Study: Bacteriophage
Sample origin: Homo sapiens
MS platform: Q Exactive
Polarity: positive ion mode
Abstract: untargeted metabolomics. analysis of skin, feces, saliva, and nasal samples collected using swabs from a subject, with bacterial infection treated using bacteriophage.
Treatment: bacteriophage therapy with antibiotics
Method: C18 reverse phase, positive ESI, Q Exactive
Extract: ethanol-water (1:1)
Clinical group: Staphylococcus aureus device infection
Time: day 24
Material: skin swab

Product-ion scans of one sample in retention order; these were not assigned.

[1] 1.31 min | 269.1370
269.1357:100 210.0529:19 182.0580:19 172.9502:6 164.1035:6 98.0548:6

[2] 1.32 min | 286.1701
286.1698:100 104.1068:12 268.1595:11 250.1247:7 244.8225:7 244.8485:7 90.0396:7 56.9530:6 54.0813:5

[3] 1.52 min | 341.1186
341.1186:100 186.9500:6 290.0748:6 78.0048:5

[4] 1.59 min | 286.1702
286.1705:100 104.1071:33 254.0893:8 193.8974:6 213.7646:6 146.9868:5 129.9311:5 86.0052:5 98.0393:5

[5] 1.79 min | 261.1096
261.1097:100 181.1959:6 217.9364:6 197.9212:6 88.0343:6 92.0508:5 166.1631:5

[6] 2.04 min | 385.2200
385.2223:100 167.0702:38 231.1014:15 128.9855:7 101.0082:7 69.0557:7 259.8750:6 94.0571:6

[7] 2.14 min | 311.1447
211.0754:100 311.1473:77 253.0861:25 225.0917:11 221.0811:7 197.0807:7 139.0504:6 275.1065:6 269.1180:5 293.1376:4 137.0602:4 70.0654:4 223.0954:4 236.0672:4 251.1079:4 235.0772:3 86.8938:3 103.9169:3 54.0216:3 135.8521:3 98.9675:2

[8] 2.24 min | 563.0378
293.0143:100 167.0703:28 217.0861:14 267.8632:6 116.9820:6 201.1589:5 126.9021:5 149.8804:4 78.0611:4

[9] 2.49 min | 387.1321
231.0542:100 249.0647:37 387.1328:30 213.0433:22 254.0703:3

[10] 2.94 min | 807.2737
245.0696:100 263.0802:65 227.0597:17 237.0294:12 389.1107:11 219.0175:7 515.0632:5 218.7935:5 753.8271:5 81.0338:5 248.7465:5 183.8520:5 116.8935:4

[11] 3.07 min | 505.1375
295.0490:100 267.0541:75 197.0121:47 285.0647:19 215.0227:18 313.0599:15 179.0022:8 163.0277:6 249.0437:4 311.0805:4 172.1331:4 459.1364:3 313.0945:2 154.1218:2 223.0256:2 336.0774:2

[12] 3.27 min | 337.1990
337.1981:100 319.1882:3 319.1525:2 109.0648:2 99.0441:2 107.0855:2 95.0851:2 71.0495:2 165.0912:2 99.0802:2 81.0700:2 95.0494:2 164.0896:1 137.0964:1 167.1064:1 111.0802:1 279.1568:1 161.0957:1 93.0698:1 73.0761:1 175.1111:1 113.0602:1 181.0825:1 141.0902:1 75.0408:1 51.9739:1
